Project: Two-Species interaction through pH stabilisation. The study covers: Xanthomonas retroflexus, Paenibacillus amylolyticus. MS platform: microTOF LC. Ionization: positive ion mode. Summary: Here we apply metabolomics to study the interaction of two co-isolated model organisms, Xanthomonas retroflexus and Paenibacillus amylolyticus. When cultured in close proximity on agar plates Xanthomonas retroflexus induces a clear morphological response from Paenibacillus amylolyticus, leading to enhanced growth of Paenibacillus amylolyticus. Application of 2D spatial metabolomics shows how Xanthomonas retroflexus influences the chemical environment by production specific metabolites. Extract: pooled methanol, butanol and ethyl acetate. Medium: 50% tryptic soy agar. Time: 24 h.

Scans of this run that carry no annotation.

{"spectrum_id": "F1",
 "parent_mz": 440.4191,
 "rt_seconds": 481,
 "MZ": [102.1134, 283.2740, 284.2775, 300.3002, 301.3053, 340.3299, 341.3336, 342.3344, 440.4154],
 "h": [71, 607, 114, 123, 24, 999, 192, 24, 169]}

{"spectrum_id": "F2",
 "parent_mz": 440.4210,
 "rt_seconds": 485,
 "MZ": [102.1140, 283.2735, 284.2773, 300.2990, 301.3027, 340.3285, 341.3316, 342.3339],
 "h": [48, 545, 125, 142, 31, 999, 237, 24]}

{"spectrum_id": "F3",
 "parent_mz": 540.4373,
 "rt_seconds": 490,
 "MZ": [102.1148, 123.1363, 283.2727, 284.2759, 300.2997, 340.3283, 341.3303, 342.3315, 366.3445],
 "h": [41, 33, 255, 60, 23, 999, 210, 23, 45]}

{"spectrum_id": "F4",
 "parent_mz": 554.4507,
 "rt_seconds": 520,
 "MZ": [123.1353, 283.2749, 340.3286, 341.3327, 366.3427],
 "h": [49, 275, 999, 191, 55]}

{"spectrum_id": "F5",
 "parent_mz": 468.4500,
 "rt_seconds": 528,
 "MZ": [102.1143, 311.3034, 312.3073, 328.3272, 329.3344, 368.3583, 369.3616, 370.3607, 468.4435],
 "h": [80, 550, 133, 163, 27, 999, 260, 23, 228]}

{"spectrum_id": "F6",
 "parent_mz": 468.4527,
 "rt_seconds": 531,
 "MZ": [102.1136, 311.3019, 312.3075, 328.3279, 329.3323, 368.3574, 369.3614, 370.3636],
 "h": [45, 496, 116, 144, 20, 999, 218, 30]}

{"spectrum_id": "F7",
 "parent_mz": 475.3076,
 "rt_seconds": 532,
 "MZ": [251.0578, 252.0620, 307.1187, 308.1211, 363.1777, 364.1815],
 "h": [999, 92, 903, 163, 612, 141]}

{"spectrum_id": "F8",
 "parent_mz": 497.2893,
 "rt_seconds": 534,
 "MZ": [309.1267, 364.1773, 365.1871, 385.1558, 441.2187, 442.2236, 443.2296],
 "h": [76, 88, 66, 112, 999, 339, 73]}

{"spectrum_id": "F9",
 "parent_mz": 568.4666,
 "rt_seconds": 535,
 "MZ": [102.1126, 123.1375, 311.3025, 312.3057, 328.3272, 368.3581, 369.3610, 370.3629, 394.3724],
 "h": [35, 32, 237, 66, 33, 999, 254, 27, 48]}

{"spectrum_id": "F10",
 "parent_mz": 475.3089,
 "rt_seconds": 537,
 "MZ": [251.0584, 252.0622, 307.1182, 308.1212, 363.1773, 364.1810, 365.1820],
 "h": [999, 102, 996, 154, 690, 144, 27]}

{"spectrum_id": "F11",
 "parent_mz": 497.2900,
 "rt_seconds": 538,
 "MZ": [385.1584, 441.2199, 442.2252],
 "h": [87, 999, 318]}

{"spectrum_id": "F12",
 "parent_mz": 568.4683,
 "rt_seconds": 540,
 "MZ": [102.1144, 123.1370, 311.3035, 312.3064, 368.3578, 369.3605, 370.3631, 394.3743],
 "h": [93, 39, 269, 64, 999, 252, 39, 41]}

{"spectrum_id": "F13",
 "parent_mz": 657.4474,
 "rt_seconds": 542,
 "MZ": [163.1277, 219.1863, 259.1795, 260.1825, 267.1336, 323.1939, 324.1973, 415.1783, 471.2392, 527.2994],
 "h": [109, 115, 999, 156, 792, 859, 133, 217, 151, 125]}

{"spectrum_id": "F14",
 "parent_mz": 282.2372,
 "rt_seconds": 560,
 "MZ": [106.0866, 134.1160, 135.1195, 210.1395, 211.1479],
 "h": [50, 999, 109, 236, 202]}

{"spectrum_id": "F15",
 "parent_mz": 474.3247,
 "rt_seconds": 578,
 "MZ": [250.0743, 251.0722, 306.1338, 307.1336, 362.1949, 363.1963, 364.1962, 418.2556, 419.2536],
 "h": [213, 36, 548, 91, 999, 190, 28, 97, 46]}

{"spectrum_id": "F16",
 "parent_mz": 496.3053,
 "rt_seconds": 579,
 "MZ": [339.3289, 396.3835, 397.3969],
 "h": [906, 999, 353]}

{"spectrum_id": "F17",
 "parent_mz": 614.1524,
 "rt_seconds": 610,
 "MZ": [223.0770, 225.0567, 267.0117, 285.0179, 286.0194, 299.0698, 355.0752, 356.0760, 357.0751, 359.0338],
 "h": [579, 428, 260, 834, 270, 301, 999, 557, 324, 319]}

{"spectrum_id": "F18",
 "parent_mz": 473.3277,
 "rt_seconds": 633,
 "MZ": [235.0630, 291.1237, 305.1394, 347.1823, 348.1872, 361.1999, 403.2426],
 "h": [273, 508, 27, 999, 57, 45, 98]}

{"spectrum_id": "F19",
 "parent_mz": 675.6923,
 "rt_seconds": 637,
 "MZ": [149.1519, 198.2018, 254.2583, 268.2745, 303.3143, 304.3181, 321.3235, 322.3261, 338.3496, 339.3538],
 "h": [45, 47, 56, 45, 314, 86, 395, 91, 999, 263]}

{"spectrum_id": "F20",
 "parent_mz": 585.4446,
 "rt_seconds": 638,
 "MZ": [173.1102, 219.1876, 220.1882, 249.1389, 267.1466, 305.2000, 306.2032, 323.2080, 379.2708, 511.3581],
 "h": [106, 999, 161, 367, 169, 518, 152, 184, 137, 107]}

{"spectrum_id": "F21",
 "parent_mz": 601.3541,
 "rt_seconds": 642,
 "MZ": [375.2127, 431.2714, 599.3262],
 "h": [206, 316, 999]}

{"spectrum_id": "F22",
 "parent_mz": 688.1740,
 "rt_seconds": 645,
 "MZ": [223.0777, 225.0570, 285.0186, 299.0707, 341.0261, 355.0752, 356.0756, 357.0738, 359.0341, 360.0353],
 "h": [616, 390, 580, 494, 276, 999, 471, 266, 894, 362]}

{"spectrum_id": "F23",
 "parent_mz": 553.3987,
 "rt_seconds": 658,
 "MZ": [369.2069, 385.2039, 550.6263, 551.3787],
 "h": [551, 391, 539, 999]}

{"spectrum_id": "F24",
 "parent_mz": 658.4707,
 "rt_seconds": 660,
 "MZ": [154.1769, 155.1806, 182.2075, 198.1653, 200.1784, 201.1822],
 "h": [195, 37, 43, 36, 999, 132]}

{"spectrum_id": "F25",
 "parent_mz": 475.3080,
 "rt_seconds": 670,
 "MZ": [147.1368, 251.0576, 252.0612, 307.1178, 308.1208, 363.1773, 364.1801],
 "h": [39, 999, 108, 960, 185, 812, 183]}

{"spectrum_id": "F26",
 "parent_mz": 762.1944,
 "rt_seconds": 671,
 "MZ": [223.0772, 225.0553, 299.0690, 355.0760, 400.9900, 415.0396, 418.9990, 420.0006, 475.0045, 489.0581],
 "h": [482, 260, 545, 560, 542, 446, 999, 304, 398, 376]}

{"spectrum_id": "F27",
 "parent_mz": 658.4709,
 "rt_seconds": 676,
 "MZ": [154.1768, 155.1798, 200.1782, 201.1827],
 "h": [167, 26, 999, 117]}

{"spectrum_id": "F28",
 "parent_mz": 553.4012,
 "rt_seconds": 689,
 "MZ": [263.2096, 312.1799, 313.1880, 314.1920, 315.1888, 550.6254, 551.6270],
 "h": [59, 23, 999, 176, 34, 42, 21]}

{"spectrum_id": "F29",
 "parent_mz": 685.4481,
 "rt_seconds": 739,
 "MZ": [497.2678],
 "h": [999]}

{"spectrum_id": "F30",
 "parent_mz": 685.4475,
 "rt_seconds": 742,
 "MZ": [228.2445, 496.2683, 497.2710, 553.3420],
 "h": [956, 999, 956, 857]}

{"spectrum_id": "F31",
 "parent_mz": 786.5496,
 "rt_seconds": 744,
 "MZ": [123.1125, 124.1075, 439.2053, 495.2697, 496.2682, 551.3253, 552.3315, 607.3882, 608.3963, 663.4537],
 "h": [135, 999, 105, 216, 62, 252, 116, 281, 101, 69]}

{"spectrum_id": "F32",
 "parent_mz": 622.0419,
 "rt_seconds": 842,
 "MZ": [331.9667, 393.9811, 413.9884, 415.9840, 456.0005, 476.0059, 477.9992, 540.0167, 558.0264, 622.0424],
 "h": [35, 47, 24, 39, 32, 30, 61, 178, 48, 999]}
